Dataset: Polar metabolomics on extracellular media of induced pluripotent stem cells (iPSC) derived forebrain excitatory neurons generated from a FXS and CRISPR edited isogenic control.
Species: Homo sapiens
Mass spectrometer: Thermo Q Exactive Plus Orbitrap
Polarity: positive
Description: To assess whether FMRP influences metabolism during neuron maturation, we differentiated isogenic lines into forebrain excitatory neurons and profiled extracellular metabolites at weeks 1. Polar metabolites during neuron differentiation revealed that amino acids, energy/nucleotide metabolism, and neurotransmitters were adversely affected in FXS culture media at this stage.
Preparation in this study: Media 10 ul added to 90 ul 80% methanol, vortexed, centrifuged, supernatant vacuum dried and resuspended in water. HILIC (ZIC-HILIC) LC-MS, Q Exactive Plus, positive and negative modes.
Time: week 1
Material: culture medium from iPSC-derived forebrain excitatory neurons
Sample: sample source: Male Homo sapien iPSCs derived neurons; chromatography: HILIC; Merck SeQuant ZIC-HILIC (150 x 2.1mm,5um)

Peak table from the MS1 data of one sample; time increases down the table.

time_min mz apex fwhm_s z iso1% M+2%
7.72 198.124 3.7e4 12 - - -
7.72 269.211 3.7e4 22 - - -
7.74 326.082 2.2e5 9 - - -
7.74 284.134 1.3e5 20 - - -
7.74 247.140 6.1e4 10 - - -
7.74 284.197 5.9e4 39 - - -
7.74 221.988 4.2e4 6 - - -
7.74 416.373 3.6e4 9 - - -
7.74 182.118 3.1e4 17 - - -
7.77 274.090 2.4e5 10 - - -
7.77 120.056 1.2e5 6 - - -
7.77 320.074 7.9e4 10 - - -
7.77 181.097 5.2e4 29 - - -
7.77 280.088 4.7e4 9 - - -
7.77 423.146 4.2e4 9 - - -
7.77 166.064 3.9e4 10 - - -
7.77 174.112 3.6e4 6 - - -
7.79 198.043 1.8e5 13 - - -
7.79 118.083 1.2e5 49 - - -
7.79 317.134 6.3e4 19 - - -
7.79 515.188 4.8e4 6 - - -
7.79 445.128 4.3e4 9 - - -
7.79 353.207 3.9e4 28 - - -
7.79 174.087 3.5e4 12 - - -
7.79 144.113 3.3e4 9 - - -
7.79 224.134 3.2e4 9 - - -
7.81 120.061 3.0e5 6 - - -
7.81 127.087 2.8e5 146 - - -
7.81 424.115 1.3e5 19 1 29 -
7.81 127.123 9.6e4 66 - - -
7.81 393.117 5.5e4 7 - - -
7.81 173.129 5.3e4 19 - - -
7.81 179.118 3.4e4 9 - - -
7.84 217.062 3.6e5 12 - - -
7.84 402.133 1.6e5 14 - - -
7.84 120.059 1.2e5 17 - - -
7.84 233.044 8.9e4 14 - - -
7.84 226.118 7.6e4 13 - - -
7.84 358.197 6.9e4 9 - - -
7.84 215.158 4.2e4 42 - - -
7.84 184.145 3.5e4 19 - - -
7.84 307.026 3.4e4 7 - - -
7.86 195.080 2.1e5 10 - - -
7.86 305.070 1.5e5 16 - - -
7.86 196.039 1.4e5 16 - - -
7.86 120.108 1.2e5 14 - - -
7.86 118.083 9.7e4 10 - - -
7.86 458.065 8.5e4 13 - - -
7.86 220.061 7.5e4 20 - - -
7.86 403.134 7.2e4 9 - - -
7.86 175.119 6.3e4 43 - - -
7.86 183.062 4.9e4 7 - - -
7.89 125.071 4.5e5 23 - - -
7.89 230.045 3.4e5 17 - - -
7.89 299.053 2.2e5 17 - - -
7.89 180.062 1.8e5 19 - - -
7.89 142.048 1.8e5 12 - - -
7.89 213.094 1.6e5 38 - - -
7.89 139.988 1.5e5 17 - - -
7.89 414.101 1.3e5 12 - - -
7.89 85.029 1.1e5 7 - - -
7.89 440.092 1.0e5 20 - - -
7.89 253.012 1.0e5 9 - - -
7.89 195.088 9.6e4 27 - - -
7.89 295.043 9.5e4 9 - - -
7.89 537.156 8.9e4 13 - - -
7.89 318.097 8.6e4 13 - - -
7.89 316.100 8.2e4 7 - - -
7.89 189.018 8.2e4 14 - - -
7.89 114.111 6.5e4 20 - - -
7.89 416.097 6.2e4 9 - - -
7.89 166.046 4.2e4 58 - - -
7.91 214.067 4.6e5 14 1 15 -
7.91 380.151 4.0e5 14 1 31 20
7.91 124.079 3.8e5 13 - - -
7.91 251.017 2.5e5 10 - - -
7.91 161.092 2.4e5 14 - - -
7.91 391.101 2.4e5 13 - - -
7.91 396.129 2.3e5 12 - - -
7.91 77.071 1.5e5 12 - - -
7.91 173.041 1.4e5 17 - - -
7.91 206.991 1.3e5 12 - - -
7.91 274.071 1.3e5 14 - - -
7.91 436.083 1.1e5 13 - - -
7.91 217.067 1.0e5 14 - - -
7.91 353.122 9.2e4 13 - - -
7.91 141.983 6.5e4 14 - - -
7.91 272.999 6.3e4 10 - - -
7.91 258.094 5.9e4 16 - - -
7.93 375.117 2.4e5 14 - - -
7.93 204.066 1.9e5 29 - - -
7.93 214.012 1.8e5 14 - - -
7.93 74.063 1.8e5 10 - - -
7.93 251.054 1.7e5 33 - - -
7.93 283.075 1.3e5 19 - - -
7.93 103.052 1.2e5 12 - - -
7.93 317.025 1.1e5 13 - - -
7.93 261.093 1.0e5 13 - - -
7.93 75.058 9.3e4 12 - - -
7.93 216.008 8.7e4 12 - - -
7.93 555.129 8.7e4 9 - - -
7.93 74.054 8.0e4 7 - - -
7.93 339.595 6.4e4 7 - - -
7.93 502.276 6.3e4 12 - - -
7.93 76.040 6.3e4 22 - - -
7.93 438.079 5.4e4 10 - - -
7.93 315.097 5.0e4 6 - - -
7.93 147.085 5.0e4 22 - - -
7.96 190.051 2.8e5 30 - - -
7.96 182.085 2.5e5 26 - - -
7.96 319.093 1.8e5 12 - - -
7.96 283.132 1.3e5 7 - - -
7.96 279.170 1.2e5 17 - - -
7.96 126.092 1.1e5 33 - - -
7.96 521.179 7.9e4 12 - - -
7.96 418.097 7.8e4 17 - - -
7.96 330.097 7.6e4 14 - - -
7.96 150.058 6.9e4 13 - - -
7.96 184.181 6.0e4 16 - - -
7.96 170.129 5.7e4 36 - - -
7.98 182.081 4.4e5 6 - - -
7.98 222.116 4.2e5 14 - - -
7.98 144.066 4.2e5 95 - - -
7.98 98.060 4.0e5 20 - - -
7.98 136.076 3.5e5 6 - - -
7.98 101.108 3.5e5 76 - - -
7.98 188.071 3.2e5 7 - - -
7.98 190.107 3.1e5 72 - - -
7.98 143.118 2.4e5 4 - - -
7.98 277.062 2.2e5 19 - - -
7.98 165.055 2.1e5 9 - - -
7.98 195.121 2.0e5 22 - - -
7.98 365.207 1.9e5 6 - - -
7.98 383.217 1.9e5 6 - - -
7.98 170.081 1.8e5 9 - - -
7.98 116.075 1.7e5 6 - - -
7.98 161.096 1.6e5 7 - - -
7.98 169.134 1.5e5 10 - - -
7.98 400.244 1.5e5 7 - - -
7.98 472.178 1.4e5 17 - - -
7.98 186.112 1.3e5 20 - - -
7.98 198.113 1.3e5 42 - - -
7.98 259.190 1.3e5 4 - - -
7.98 244.098 1.3e5 25 - - -
7.98 176.092 1.2e5 22 - - -
7.98 118.091 1.2e5 40 - - -
7.98 205.097 1.1e5 33 - - -
7.98 237.196 1.1e5 12 - - -
7.98 167.090 1.0e5 30 - - -
7.98 183.160 9.7e4 32 - - -
7.98 313.176 9.7e4 10 - - -
7.98 129.139 9.6e4 14 - - -
7.98 186.160 9.6e4 36 - - -
7.98 279.093 9.0e4 7 - - -
7.98 185.129 7.7e4 30 - - -
7.98 154.053 6.7e4 30 - - -
7.98 196.080 6.4e4 22 - - -
7.98 170.065 5.8e4 38 - - -
7.98 335.158 5.6e4 25 - - -
7.98 134.081 5.4e4 42 - - -
7.98 461.138 5.0e4 26 - - -
8.01 292.103 4.2e5 14 1 17 -
8.01 228.087 2.6e5 13 - - -
8.01 202.107 2.2e5 22 - - -
8.01 252.144 8.5e4 69 - - -
8.01 151.087 8.0e4 65 - - -
8.01 112.076 7.1e4 36 - - -
8.01 277.070 6.4e4 17 - - -
8.01 160.097 6.4e4 29 - - -
8.01 288.192 6.0e4 16 - - -
8.01 187.108 5.9e4 29 - - -
8.01 166.134 5.3e4 82 - - -
8.01 331.054 4.1e4 17 - - -
8.01 140.107 4.0e4 20 - - -
8.03 156.042 4.3e5 37 - - -
8.03 252.048 1.6e5 29 - - -
8.03 235.180 1.4e5 23 - - -
8.03 111.069 1.4e5 7 - - -
8.03 111.044 1.3e5 20 - - -
8.03 220.040 1.1e5 33 - - -
8.03 257.147 1.1e5 35 - - -
8.03 392.151 9.2e4 10 - - -
8.03 414.133 8.7e4 9 - - -
8.03 286.071 8.3e4 7 - - -
8.03 343.153 8.3e4 12 - - -
8.03 139.050 7.7e4 122 - - -
8.03 270.093 6.9e4 12 - - -
8.03 154.049 6.5e4 29 - - -
8.05 232.040 1.0e5 42 - - -
8.05 155.082 9.8e4 43 - - -
8.05 217.170 9.1e4 12 - - -
8.05 110.067 8.5e4 13 - - -
8.05 135.092 6.5e4 42 - - -
8.05 137.107 4.5e4 9 - - -
8.08 114.066 1.7e5 36 - - -
8.08 296.066 7.5e4 12 - - -
8.08 140.986 6.2e4 22 - - -
8.08 210.076 6.1e4 27 - - -
8.08 340.111 5.6e4 16 - - -
8.08 156.093 5.5e4 16 - - -
8.08 300.119 4.5e4 12 - - -
8.08 156.061 4.4e4 10 - - -
8.08 229.118 4.3e4 12 - - -
8.10 445.165 4.0e5 33 1 20 -
8.10 184.097 2.9e5 23 - - -
8.10 216.066 2.9e5 27 - - -
8.10 405.199 9.8e4 27 - - -
8.10 287.028 9.1e4 14 - - -
8.10 144.993 8.9e4 30 - - -
8.10 165.102 8.4e4 45 - - -
8.10 353.036 7.6e4 16 - - -
8.10 165.139 5.9e4 91 - - -
8.10 291.640 5.6e4 14 - - -
8.10 163.087 5.2e4 13 - - -
8.10 179.118 5.1e4 9 - - -
8.10 199.108 5.0e4 45 - - -
8.10 72.082 4.2e4 9 - - -
8.13 112.112 7.1e4 42 - - -
8.13 275.103 6.5e4 37 - - -
8.13 128.107 5.6e4 30 - - -
8.13 235.075 5.5e4 13 - - -
8.13 244.079 5.4e4 14 - - -
8.13 338.076 5.3e4 7 - - -
8.13 158.030 4.7e4 9 - - -
8.13 128.082 4.6e4 13 - - -
8.15 389.047 4.3e5 13 - - -
8.15 391.043 2.2e5 13 - - -
8.15 390.045 2.1e5 12 - - -
8.15 193.095 2.0e5 30 - - -
8.15 109.076 1.9e5 81 - - -
8.15 198.076 1.7e5 20 - - -
8.15 94.063 1.4e5 12 - - -
8.15 152.071 1.2e5 33 - - -
8.15 319.133 1.2e5 25 - - -
8.15 194.078 1.1e5 12 - - -
8.15 154.050 1.1e5 20 - - -
8.15 184.060 1.1e5 17 - - -
8.15 140.071 9.2e4 40 - - -
8.15 184.079 8.7e4 22 - - -
8.15 89.108 8.5e4 49 - - -
8.15 600.135 7.7e4 20 - - -
8.15 195.113 6.7e4 49 - - -
8.15 94.066 6.6e4 38 - - -
8.15 216.123 6.5e4 30 - - -
8.15 127.059 5.0e4 23 - - -
8.17 331.111 2.7e5 14 - - -
8.17 204.087 2.0e5 30 - - -
8.17 154.098 1.1e5 65 - - -
8.17 168.066 1.1e5 12 - - -
8.17 118.082 1.1e5 16 - - -
8.17 153.102 9.4e4 103 - - -
8.17 222.112 9.4e4 23 - - -
8.17 197.129 7.7e4 25 - - -
8.17 150.103 7.7e4 62 - - -
8.17 179.056 7.7e4 25 - - -
8.17 411.128 7.0e4 10 - - -
8.17 150.091 6.6e4 30 - - -
8.17 183.113 5.4e4 14 - - -
8.17 301.044 5.3e4 7 - - -
8.17 124.076 5.3e4 64 - - -
8.17 156.097 5.3e4 13 - - -
8.17 210.055 4.8e4 7 - - -
8.17 136.048 4.5e4 12 - - -
8.20 130.043 1.2e5 9 - - -
8.20 181.028 1.1e5 16 - - -
8.20 82.066 6.4e4 51 - - -
8.20 184.046 6.3e4 9 - - -
8.20 217.130 4.8e4 6 - - -
8.22 165.051 1.8e5 19 - - -
8.22 156.066 1.3e5 29 - - -
8.22 140.002 1.1e5 14 - - -
8.22 194.033 1.0e5 19 - - -
8.22 296.113 9.2e4 22 - - -
8.22 368.063 6.0e4 9 - - -
8.22 124.024 5.6e4 14 - - -
8.22 212.106 4.6e4 9 - - -
8.22 180.979 3.4e4 10 - - -
8.25 142.123 3.3e5 20 - - -
8.25 253.023 1.8e5 78 - - -
8.25 226.050 1.1e5 14 - - -
8.25 365.087 9.1e4 10 - - -
8.25 349.109 8.6e4 7 - - -
8.25 254.021 6.2e4 36 - - -
8.25 413.213 5.3e4 7 - - -
8.25 171.109 5.1e4 49 - - -
8.25 105.074 3.5e4 32 - - -
8.27 185.032 1.5e5 12 - - -
8.27 212.103 1.4e5 12 - - -
8.27 162.103 1.1e5 32 - - -
8.27 557.099 1.1e5 14 - - -
8.27 180.102 9.3e4 49 - - -
8.27 149.071 8.4e4 33 - - -
8.27 96.064 8.0e4 67 - - -
8.27 401.060 7.6e4 40 - - -
8.27 178.055 5.7e4 17 - - -
8.27 180.138 5.5e4 39 - - -
8.27 150.027 4.8e4 12 - - -
8.29 337.097 1.6e5 13 - - -
8.29 126.022 1.3e5 16 - - -
8.29 85.029 1.2e5 20 - - -
8.29 340.093 1.0e5 14 - - -
8.29 260.074 7.2e4 33 - - -
8.29 156.139 6.9e4 29 - - -
8.29 147.087 6.2e4 10 - - -
8.29 158.077 6.0e4 62 - - -
8.32 138.103 2.8e5 52 - - -
8.32 402.128 2.2e5 14 - - -
8.32 315.115 2.1e5 12 - - -
8.32 80.050 1.7e5 22 - - -
8.32 331.092 1.7e5 12 - - -
8.32 82.053 1.4e5 58 - - -
8.32 324.115 1.4e5 13 - - -
8.32 186.076 1.3e5 12 - - -
8.32 358.065 1.2e5 16 - - -
8.32 359.091 1.1e5 9 - - -
8.32 158.084 1.1e5 54 - - -
8.32 112.040 1.1e5 14 - - -
8.32 346.097 9.7e4 17 - - -
8.32 255.018 8.5e4 38 - - -
8.32 353.074 8.4e4 10 - - -
8.32 381.045 5.5e4 12 - - -
8.32 169.986 5.0e4 17 - - -
8.34 148.073 4.5e5 14 - - -
8.34 110.060 3.1e5 42 - - -
8.34 220.108 2.3e5 14 - - -
8.34 255.097 1.9e5 6 - - -
8.34 182.092 1.5e5 42 - - -
8.34 166.097 1.5e5 32 - - -
8.34 380.047 1.4e5 13 - - -
8.34 154.087 1.3e5 39 - - -
8.34 210.072 1.3e5 17 - - -
8.34 190.097 1.1e5 32 - - -
8.34 123.092 9.5e4 37 - - -
8.34 225.087 9.0e4 20 - - -
8.34 85.042 7.2e4 9 - - -
8.34 209.038 7.0e4 16 - - -
8.34 181.097 7.0e4 56 - - -
8.34 105.066 6.2e4 97 - - -
8.34 200.066 5.3e4 51 - - -
8.34 134.118 4.8e4 52 - - -
8.34 129.055 4.8e4 20 - - -
8.34 239.113 4.2e4 7 - - -
8.37 144.982 3.6e5 82 - - -
8.37 202.097 1.1e5 32 - - -
8.37 130.097 1.1e5 7 - - -
8.37 339.059 5.3e4 17 - - -
8.37 527.140 4.7e4 13 - - -
8.37 144.138 4.4e4 20 - - -
8.37 118.074 3.7e4 7 - - -
8.39 146.092 3.1e5 14 - - -
8.39 582.273 1.4e5 46 - - -
8.39 124.041 1.3e5 12 - - -
8.39 130.035 1.3e5 9 - - -
8.39 156.095 1.3e5 23 - - -
8.39 156.057 1.3e5 26 - - -
8.39 533.157 8.0e4 12 - - -
8.39 99.092 7.6e4 55 - - -
8.39 276.119 6.0e4 10 - - -
8.39 168.113 5.4e4 84 - - -
8.41 577.197 3.2e5 23 1 23 -
8.41 367.066 2.1e5 49 - - -
8.41 87.056 1.9e5 22 - - -
8.41 250.092 1.3e5 17 - - -
8.41 153.066 1.2e5 30 - - -
8.41 211.029 1.2e5 36 - - -
8.41 369.061 1.0e5 39 - - -
8.41 158.986 6.4e4 42 - - -
8.41 164.070 5.7e4 61 - - -
8.41 150.078 5.3e4 49 - - -
8.41 183.113 5.1e4 35 - - -
8.41 226.082 4.8e4 14 - - -
8.44 290.084 3.0e5 14 - - -
8.44 155.043 6.9e4 13 - - -
8.44 734.162 6.3e4 17 1 52 -
8.44 128.082 5.6e4 103 - - -
8.44 178.098 5.2e4 33 - - -
8.46 381.079 2.6e5 16 1 22 -
8.46 183.149 4.9e4 13 - - -
8.46 287.017 4.9e4 9 - - -
8.46 163.086 4.8e4 26 - - -
8.46 519.141 4.3e4 7 - - -
8.46 218.092 3.5e4 17 - - -
8.46 142.098 3.2e4 17 - - -
8.49 731.164 3.4e5 17 1 47 41
8.49 177.025 1.6e5 16 - - -
8.49 360.150 1.6e5 10 - - -
8.49 127.039 6.3e4 10 - - -
8.49 238.092 6.0e4 14 - - -
8.49 219.073 5.4e4 16 - - -
8.49 108.056 5.0e4 46 - - -
8.49 201.123 4.9e4 13 - - -
8.49 188.071 4.5e4 16 - - -
8.49 140.126 4.1e4 20 - - -
8.49 94.046 4.1e4 20 - - -
8.49 170.117 4.0e4 45 - - -
8.49 140.021 3.2e4 13 - - -
8.51 214.082 1.7e5 19 - - -
8.51 136.087 1.4e5 97 - - -
8.51 387.087 1.0e5 7 - - -
8.51 145.050 1.0e5 7 - - -
